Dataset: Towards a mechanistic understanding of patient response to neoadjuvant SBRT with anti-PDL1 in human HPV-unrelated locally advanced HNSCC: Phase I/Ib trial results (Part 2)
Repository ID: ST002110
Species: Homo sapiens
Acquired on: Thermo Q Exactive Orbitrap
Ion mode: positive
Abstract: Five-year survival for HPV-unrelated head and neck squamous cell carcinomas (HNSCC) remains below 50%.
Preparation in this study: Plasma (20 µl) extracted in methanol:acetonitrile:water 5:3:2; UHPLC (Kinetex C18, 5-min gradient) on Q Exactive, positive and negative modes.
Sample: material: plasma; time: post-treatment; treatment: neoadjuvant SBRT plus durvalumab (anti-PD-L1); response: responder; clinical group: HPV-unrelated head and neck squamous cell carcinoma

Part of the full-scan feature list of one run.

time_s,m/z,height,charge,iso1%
38,900.808,5.9e5,1,26
38,631.867,5.6e5,-,-
38,699.854,4.8e5,-,-
38,733.848,4.6e5,-,-
38,362.926,2.6e7,1,5
38,430.913,2.4e7,1,7
38,498.900,1.5e7,1,7
38,566.888,1.2e7,1,9
38,634.875,1.0e7,1,10
38,702.863,8.7e6,1,11
38,770.850,6.3e6,1,14
38,838.837,5.0e6,1,13
38,906.825,2.7e6,1,16
38,668.869,2.1e6,-,-
38,156.077,2.1e6,1,6
38,378.900,1.7e6,1,7
38,191.076,1.5e6,-,-
38,736.856,1.5e6,-,-
38,804.844,1.2e6,-,-
38,600.881,1.2e6,-,-
38,974.812,1.1e6,-,-
38,161.128,9.8e5,1,6
38,135.003,8.3e5,-,-
38,582.862,7.5e5,-,-
38,169.095,7.4e5,-,-
38,178.059,7.3e5,-,-
38,650.849,6.4e5,-,-
38,301.141,5.4e5,-,-
38,327.051,5.2e5,-,-
38,718.836,4.9e5,-,-
38,226.951,1.3e8,1,3
38,90.977,7.8e7,1,1
38,158.964,3.7e7,1,2
38,294.939,1.2e7,1,5
38,175.119,1.2e7,1,6
38,242.925,7.1e6,1,3
38,446.887,1.5e6,-,-
38,132.003,1.4e6,-,-
38,310.912,1.1e6,-,-
38,514.874,9.4e5,-,-
38,106.950,9.1e5,-,-
38,200.040,7.2e5,-,-
38,189.160,5.8e5,-,-
39,488.872,4.2e6,-,-
39,556.859,3.3e6,-,-
39,219.083,2.9e6,-,-
39,624.846,2.7e6,-,-
39,197.101,2.7e6,-,-
39,692.834,2.4e6,1,19
39,760.821,1.7e6,1,20
39,828.809,1.3e6,-,-
39,626.844,8.6e5,-,-
39,896.796,7.9e5,-,-
39,216.922,4.3e7,-,-
39,218.920,1.4e7,-,-
39,352.897,9.6e6,-,-
39,420.884,7.0e6,-,-
39,410.855,4.2e6,-,-
39,232.896,3.5e6,-,-
39,284.910,3.4e6,-,-
39,148.935,2.7e6,-,-
39,354.894,2.6e6,-,-
39,422.881,2.1e6,-,-
39,234.893,1.4e6,-,-
39,490.868,1.3e6,-,-
39,286.907,1.0e6,-,-
39,538.798,1.0e6,-,-
39,280.092,9.8e5,-,-
39,80.948,2.3e7,-,-
39,184.094,1.1e7,-,-
39,82.945,8.1e6,-,-
39,206.894,6.0e6,-,-
39,208.891,3.8e6,-,-
39,96.922,1.8e6,-,-
39,264.852,1.7e6,-,-
39,266.849,1.7e6,-,-
39,134.019,1.1e6,-,-
39,150.014,6.7e5,-,-
39,210.888,6.2e5,-,-
40,104.107,2.6e7,1,4
40,90.055,8.5e6,1,3
40,191.040,7.3e6,1,5
40,169.058,4.9e6,1,5
40,136.048,4.3e6,-,-
40,140.068,3.5e6,-,-
40,225.034,2.7e6,-,-
40,219.026,2.4e6,-,-
40,164.029,1.5e6,-,-
40,169.986,1.2e6,-,-
40,248.998,9.1e5,-,-
40,148.004,8.0e5,-,-
40,151.048,7.7e5,-,-
40,271.039,7.6e5,-,-
40,104.992,5.2e5,-,-
40,118.061,4.8e5,-,-
40,137.071,4.7e5,-,-
40,106.050,4.6e5,-,-
40,162.112,1.3e8,1,8
40,203.052,9.1e7,1,6
40,114.066,2.2e7,1,4
40,147.076,1.1e7,1,6
40,383.115,1.0e7,1,14
40,130.050,7.0e6,1,6
40,256.820,5.1e6,-,-
40,318.969,4.7e6,-,-
40,261.011,4.4e6,-,-
40,196.865,3.9e6,-,-
40,254.823,3.8e6,-,-
40,244.079,3.8e6,1,10
40,198.862,3.8e6,-,-
40,138.906,3.1e6,-,-
40,320.966,2.8e6,-,-
40,376.928,2.7e6,-,-
40,378.925,2.7e6,-,-
40,120.065,2.5e6,-,-
40,148.060,2.3e6,1,5
40,140.903,2.2e6,-,-
40,258.817,2.0e6,-,-
40,164.930,1.5e6,-,-
40,263.008,1.5e6,-,-
40,314.779,1.4e6,-,-
40,372.737,1.2e6,-,-
40,374.734,1.0e6,-,-
40,200.859,9.8e5,-,-
40,142.948,9.3e5,-,-
40,312.782,8.8e5,-,-
40,306.957,8.7e5,-,-
40,192.024,8.3e5,-,-
40,316.776,8.3e5,-,-
40,76.076,7.9e5,-,-
40,84.044,6.8e5,-,-
40,176.103,6.8e5,-,-
40,198.085,6.7e5,-,-
40,214.006,6.6e5,-,-
40,436.883,6.3e5,-,-
40,364.916,6.2e5,-,-
40,159.076,5.4e5,-,-
40,102.055,5.0e5,-,-
40,129.066,1.0e7,1,4
40,132.077,9.2e6,1,4
40,74.060,8.4e6,-,-
40,146.117,3.6e6,-,-
40,74.096,2.5e6,-,-
40,124.897,1.6e6,-,-
40,198.097,1.2e6,-,-
40,126.022,4.7e5,-,-
41,102.066,6.1e5,-,-
41,116.070,4.6e7,1,5
41,236.998,3.8e7,1,6
41,643.033,5.8e6,1,18
41,160.133,3.6e6,1,7
41,144.102,3.0e6,-,-
41,70.065,2.3e6,-,-
41,252.972,2.3e6,-,-
41,665.015,2.1e6,1,28
41,154.969,1.4e6,-,-
41,857.042,1.2e6,-,-
41,879.025,7.7e5,-,-
41,229.119,7.0e5,-,-
41,122.027,6.6e5,-,-
41,132.987,4.6e5,-,-
41,215.016,1.0e9,1,7
41,86.096,3.7e8,1,6
41,210.061,7.2e7,1,6
41,118.086,7.0e7,1,4
41,132.102,6.9e7,1,6
41,407.042,5.9e7,1,14
41,429.024,2.8e7,1,13
41,204.123,2.8e7,1,9
41,129.018,2.0e7,1,5
41,72.081,1.7e7,-,-
41,182.081,1.6e7,-,-
41,193.034,1.4e7,1,7
41,166.086,1.3e7,1,9
41,175.024,1.3e7,1,5
41,147.029,1.2e7,-,-
41,230.990,1.0e7,1,7
41,169.035,8.2e6,1,4
41,139.003,7.5e6,1,5
41,150.058,6.4e6,-,-
41,137.046,6.3e6,-,-
41,136.076,4.6e6,1,9
41,165.055,3.8e6,1,7
41,157.013,3.0e6,-,-
41,111.008,2.4e6,-,-
41,229.155,2.2e6,-,-
41,144.982,2.1e6,-,-
41,133.032,2.0e6,-,-
41,130.086,1.7e6,-,-
41,621.052,1.7e6,-,-
41,192.159,1.7e6,-,-
41,405.026,1.5e6,-,-
41,102.128,1.4e6,-,-
41,265.203,1.4e6,2,46
41,402.087,1.4e6,-,-
41,123.044,1.3e6,-,-
41,87.093,1.1e6,-,-
41,835.060,9.8e5,1,36
41,308.021,9.4e5,-,-
41,159.028,8.6e5,-,-
41,218.138,8.6e5,-,-
41,444.999,8.4e5,-,-
41,212.007,8.2e5,-,-
41,148.097,7.7e5,-,-
41,163.053,7.4e5,-,-
41,192.068,7.3e5,-,-
41,314.123,7.3e5,-,-
41,76.039,7.1e5,-,-
41,615.035,6.2e5,-,-
41,291.069,6.1e5,-,-
41,68.997,6.0e5,-,-
41,158.117,5.8e5,-,-
41,104.053,5.5e5,-,-
41,229.031,5.4e5,-,-
41,186.113,5.0e5,-,-
41,119.016,4.8e5,-,-
42,699.865,3.3e7,1,18
42,542.143,5.8e6,1,28
42,731.855,4.6e6,1,18
42,745.871,4.4e6,1,18
42,172.133,3.8e6,1,9
42,256.042,3.8e6,1,11
42,188.070,3.3e6,1,13
42,205.097,2.5e6,1,14
42,98.984,1.9e6,-,-
42,368.127,1.8e6,-,-
42,729.839,1.6e6,1,22
42,441.978,1.1e6,1,27
42,795.850,9.5e5,-,-
42,293.097,8.6e5,-,-
42,437.972,8.5e5,-,-
42,440.980,7.8e5,-,-
42,763.828,7.6e5,-,-
42,409.018,7.2e5,-,-
42,154.123,5.5e5,-,-
42,241.031,5.1e5,-,-
42,438.980,4.6e5,-,-
42,828.785,1.4e7,1,18
42,372.098,2.4e6,1,19
42,779.855,1.0e6,1,14
42,352.122,6.6e5,-,-
42,703.824,6.1e5,-,-
42,818.865,4.8e5,-,-
42,850.767,2.1e6,1,23
42,760.845,1.5e6,-,-
42,170.096,9.0e5,-,-
43,652.732,1.4e6,1,14
43,636.758,4.1e7,1,12
43,658.740,1.3e6,1,10
44,674.834,3.2e6,1,18
44,674.808,1.8e6,1,12
44,631.802,1.3e8,1,12
44,614.776,3.7e7,1,12
44,360.967,3.2e7,1,11
44,646.802,1.8e7,1,12
44,233.055,5.0e6,1,11
44,318.957,1.4e6,1,9
44,192.053,7.2e5,1,9
45,963.885,4.1e6,1,30
45,350.116,3.5e7,1,17
45,542.143,1.3e6,1,28
46,84.081,1.5e7,1,5
46,212.143,5.9e5,1,17
46,102.034,4.9e5,-,-
47,215.016,7.1e7,1,7
47,236.998,5.3e6,1,6
47,429.025,2.8e6,1,15
47,146.027,8.2e5,-,-
47,137.046,6.6e5,-,-
47,150.058,6.4e5,1,6
48,88.076,8.9e5,-,-
50,182.029,6.3e5,1,5
51,204.123,6.1e5,1,9
52,169.035,5.2e5,-,-
52,659.834,9.8e6,1,15
52,210.061,8.2e7,1,7
52,129.018,1.4e7,1,5
52,147.029,1.2e7,1,5
52,139.002,7.3e6,1,6
52,407.042,3.4e6,1,13
52,437.972,3.1e6,1,42
52,441.978,2.4e6,-,-
52,111.008,2.0e6,1,5
52,440.980,2.0e6,-,-
52,428.977,1.2e6,1,17
52,409.019,1.1e6,1,15
52,137.046,1.1e6,-,-
52,150.058,1.1e6,-,-
52,505.906,8.8e5,1,12
52,230.990,7.1e5,1,6
53,193.034,1.8e7,1,6
53,175.024,1.2e7,1,6
53,157.013,2.8e6,1,7
53,182.081,2.0e6,1,10
53,293.097,1.7e6,1,10
53,402.087,7.9e5,1,15
53,442.975,6.9e5,1,24
53,136.076,6.1e5,1,9
54,745.871,1.0e6,1,19
54,290.978,8.4e5,-,-
54,287.980,4.9e5,-,-
56,289.980,5.7e5,-,-
56,168.013,4.7e5,-,-
56,242.982,1.6e6,1,8
57,125.107,2.0e6,1,7
60,153.998,5.8e5,-,-
60,132.102,6.1e6,-,-
64,102.091,1.7e6,1,5
64,82.065,1.2e6,-,-
64,175.955,4.7e5,-,-
65,99.512,8.1e5,-,-
69,143.040,8.6e5,-,-
69,80.049,3.3e6,1,5
73,224.076,5.0e5,1,6
75,113.964,7.4e5,-,-
78,185.983,1.7e6,-,-
78,182.985,1.0e6,-,-
78,85.076,5.8e5,-,-
82,98.512,8.2e5,-,-
86,139.982,2.0e6,-,-
86,158.961,5.6e5,-,-
88,102.091,1.3e6,1,5
91,166.086,2.1e6,1,9
91,120.081,1.1e6,1,8
94,614.776,7.0e6,1,12
94,674.834,7.3e5,1,17
95,631.802,6.4e7,1,12
95,360.967,6.7e6,1,12
95,505.906,1.9e6,1,12
95,233.055,9.5e5,1,12
96,636.758,1.8e6,-,-
97,105.091,1.2e6,1,5
100,87.080,3.0e6,-,-
100,69.070,4.8e5,-,-
101,102.128,9.7e5,1,6
103,100.011,1.6e6,-,-
103,184.985,8.3e5,-,-
103,163.133,7.9e5,-,-
103,153.139,4.9e5,-,-
103,144.982,3.6e7,1,4
103,295.574,1.6e6,-,-
103,154.990,1.6e6,-,-
103,103.955,1.4e6,-,-
103,185.128,1.3e6,1,11
103,140.986,1.2e6,-,-
103,121.966,1.1e6,-,-
103,135.101,9.9e5,-,-
103,117.091,6.6e5,-,-
103,152.128,6.1e5,-,-
103,279.159,5.2e5,-,-
103,149.023,5.2e5,-,-
104,172.133,5.8e7,1,10
104,188.070,3.1e7,1,11
104,205.097,2.3e7,1,11
104,368.127,1.3e7,1,16
104,154.123,8.5e6,1,8
104,785.902,2.2e6,-,-
104,239.148,1.5e6,-,-
104,157.083,1.3e6,-,-
104,324.137,1.3e6,-,-
104,137.096,8.5e5,-,-
104,144.081,8.0e5,-,-
104,159.092,8.0e5,-,-
104,818.866,7.4e5,-,-
104,118.065,5.6e5,-,-
104,178.134,5.6e5,-,-
104,132.081,5.0e5,1,9
104,554.206,2.3e6,-,-
104,181.072,1.8e6,1,7
104,521.242,1.8e6,-,-
104,146.060,1.6e6,-,-
104,300.201,1.2e6,-,-
104,209.138,6.4e5,-,-
104,350.116,3.9e8,1,19
104,699.226,1.5e7,1,38
104,265.203,6.0e6,2,31
104,106.065,6.0e6,1,3
104,160.042,4.5e6,1,7
104,372.098,4.3e6,1,16
104,174.055,2.4e6,-,-
104,192.047,2.0e6,-,-
104,963.886,1.6e6,1,35
104,333.090,1.3e6,1,17
104,106.063,1.3e6,-,-
104,179.118,9.8e5,-,-
104,245.009,8.1e5,-,-
104,395.175,7.5e5,1,25
104,283.175,6.5e5,-,-
104,305.095,5.2e5,-,-
104,101.060,5.1e5,-,-
104,164.053,5.1e5,-,-
104,129.055,5.0e5,-,-
104,244.011,5.0e5,-,-
104,122.096,5.0e5,-,-
104,191.081,4.9e5,-,-
104,114.037,4.6e5,-,-
104,114.001,4.6e5,-,-
105,247.144,8.4e6,1,15
105,344.228,2.1e6,1,13
105,388.254,1.7e6,1,20
